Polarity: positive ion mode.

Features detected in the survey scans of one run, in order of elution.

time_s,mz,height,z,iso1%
957,614.533,3.9e1,-,-
957,726.644,2.3e1,-,-
957,774.477,1.7e1,-,-
957,527.510,1.6e1,-,-
958,602.516,6.0e1,-,-
958,593.546,5.1e1,-,-
958,484.451,1.9e1,-,-
958,576.504,6.3e1,-,-
958,551.498,3.5e1,-,-
958,141.987,3.3e1,-,-
959,142.993,2.1e1,-,-
959,530.442,1.6e1,-,-
959,705.660,1.6e1,-,-
959,115.970,1.3e1,-,-
959,601.385,6.8e1,-,-
959,141.963,5.7e1,-,-
959,630.547,4.7e1,-,-
959,615.356,4.4e1,-,-
959,140.998,4.2e1,-,-
959,609.587,3.7e1,-,-
959,656.561,3.4e1,-,-
960,590.521,6.8e1,-,-
960,650.609,5.5e1,-,-
960,610.586,5.3e1,-,-
960,560.480,4.3e1,-,-
960,512.489,4.0e1,-,-
960,145.957,2.5e1,-,-
960,695.659,1.7e1,-,-
960,602.356,1.5e1,-,-
960,500.496,1.4e1,-,-
960,554.526,7.1e1,1,43
960,539.503,3.5e1,-,-
960,649.371,2.4e1,-,-
960,673.606,2.4e1,-,-
960,482.436,2.1e1,-,-
961,619.563,7.4e1,-,-
961,596.572,5.7e1,1,50
961,548.482,5.5e1,-,-
961,602.531,5.1e1,-,-
961,646.570,4.9e1,-,-
961,522.477,4.6e1,-,-
961,664.627,4.0e1,-,-
961,607.557,3.6e1,-,-
961,684.594,3.0e1,-,-
961,558.465,2.5e1,-,-
961,332.283,6.2e1,-,-
961,397.271,5.6e1,-,-
961,635.589,3.9e1,-,-
961,441.282,3.9e1,-,-
961,704.642,3.1e1,-,-
961,513.488,1.5e1,-,-
962,618.551,7.1e1,-,-
962,582.547,5.9e1,-,-
962,595.548,4.3e1,-,-
962,678.634,4.1e1,-,-
962,690.627,3.8e1,-,-
962,642.538,3.2e1,-,-
962,521.470,1.8e1,-,-
962,273.163,1.7e1,-,-
962,562.486,5.9e1,1,53
962,275.262,3.5e1,-,-
962,223.985,2.9e1,-,-
962,528.509,2.4e1,-,-
962,675.620,2.0e1,-,-
962,585.458,2.0e1,-,-
963,646.582,5.1e1,-,-
963,607.546,3.8e1,-,-
963,508.454,3.1e1,-,-
964,550.488,5.4e1,-,-
964,560.469,4.3e1,1,54
964,512.485,4.2e1,-,-
964,547.477,2.8e1,-,-
964,484.457,1.9e1,-,-
964,551.496,3.8e1,-,-
964,688.614,3.4e1,-,-
964,577.511,2.9e1,-,-
965,610.575,5.6e1,-,-
965,567.527,5.4e1,-,-
965,540.508,5.2e1,-,-
965,579.525,5.0e1,-,-
965,143.961,4.9e1,-,-
965,658.591,3.6e1,-,-
965,537.488,3.4e1,-,-
965,718.656,2.5e1,-,-
965,572.471,2.4e1,-,-
965,698.599,1.5e1,-,-
965,650.381,1.4e1,-,-
965,616.536,5.7e1,-,-
965,811.436,4.3e1,-,-
965,574.497,4.2e1,1,52
965,589.503,3.8e1,-,-
965,584.565,2.9e1,-,-
965,520.452,2.8e1,-,-
965,714.627,2.2e1,-,-
965,707.683,1.4e1,-,-
966,622.582,6.5e1,-,-
966,662.601,5.7e1,-,-
966,563.492,3.8e1,-,-
966,511.473,2.5e1,-,-
966,626.528,2.5e1,-,-
966,129.990,1.4e1,-,-
966,634.584,6.4e1,-,-
966,602.521,5.9e1,-,-
966,541.505,3.0e1,-,-
966,645.565,2.8e1,-,-
966,670.570,2.7e1,-,-
967,568.533,6.8e1,-,-
967,536.489,5.4e1,-,-
967,593.543,5.2e1,-,-
967,553.508,4.0e1,-,-
967,546.472,3.3e1,-,-
967,383.276,2.2e1,-,-
967,142.994,1.5e1,-,-
967,590.529,6.7e1,-,-
967,524.481,5.5e1,-,-
967,553.518,3.1e1,-,-
967,539.492,3.1e1,-,-
967,555.537,3.0e1,-,-
967,542.528,2.8e1,-,-
967,702.636,2.5e1,-,-
967,141.988,2.4e1,-,-
967,756.492,2.2e1,-,-
967,805.496,1.6e1,-,-
967,419.302,1.5e1,-,-
967,719.671,1.3e1,-,-
968,674.606,4.5e1,-,-
968,146.982,4.2e1,-,-
968,628.554,3.9e1,-,-
968,656.572,2.9e1,-,-
968,715.140,1.9e1,-,-
968,712.638,1.7e1,-,-
968,136.024,1.4e1,-,-
968,582.555,6.7e1,-,-
968,624.605,5.4e1,-,-
968,616.547,5.2e1,-,-
968,644.565,4.5e1,-,-
968,603.525,3.5e1,-,-
968,545.445,2.4e1,-,-
969,565.525,4.1e1,-,-
969,642.549,3.8e1,-,-
969,672.597,3.7e1,-,-
969,665.622,2.9e1,-,-
969,621.407,2.8e1,-,-
969,692.637,2.8e1,-,-
969,696.608,2.8e1,-,-
969,508.444,2.6e1,-,-
969,535.456,2.4e1,-,-
969,506.441,2.1e1,-,-
969,729.660,1.7e1,-,-
969,468.438,1.3e1,-,-
969,638.613,4.7e1,-,-
969,690.638,4.1e1,-,-
969,496.452,3.6e1,-,-
969,587.494,2.8e1,-,-
970,632.574,5.6e1,-,-
970,650.598,5.5e1,-,-
970,540.518,5.1e1,-,-
970,619.543,3.7e1,-,-
970,569.543,3.2e1,-,-
970,661.601,3.2e1,-,-
970,675.609,2.5e1,-,-
970,158.965,2.4e1,-,-
970,525.473,2.2e1,-,-
970,937.515,1.8e1,-,-
970,717.643,1.6e1,-,-
970,102.097,1.8e1,-,-
970,513.486,1.7e1,-,-
970,928.163,1.7e1,-,-
970,713.605,1.2e1,-,-
971,590.524,7.4e1,-,-
971,554.529,6.2e1,-,-
971,596.567,6.1e1,-,-
971,648.594,6.0e1,-,-
971,646.584,5.4e1,-,-
971,526.504,4.6e1,-,-
971,588.504,4.5e1,-,-
971,143.966,4.3e1,-,-
971,621.571,3.9e1,-,-
971,645.570,2.6e1,-,-
971,601.377,2.1e1,-,-
971,517.415,1.7e1,-,-
971,320.286,6.6e1,-,-
971,599.378,5.9e1,-,-
971,250.173,5.1e1,-,-
971,548.480,4.5e1,-,-
971,656.579,3.0e1,-,-
971,182.188,2.1e1,-,-
971,215.126,2.0e1,-,-
972,550.498,6.2e1,-,-
972,562.495,5.9e1,-,-
972,676.624,4.4e1,1,62
972,250.169,3.8e1,-,-
972,611.579,2.7e1,-,-
972,509.454,1.8e1,-,-
972,634.581,5.6e1,-,-
972,577.498,3.3e1,-,-
972,186.145,1.7e1,-,-
972,701.632,1.6e1,-,-
972,720.720,1.4e1,-,-
973,620.574,7.4e1,-,-
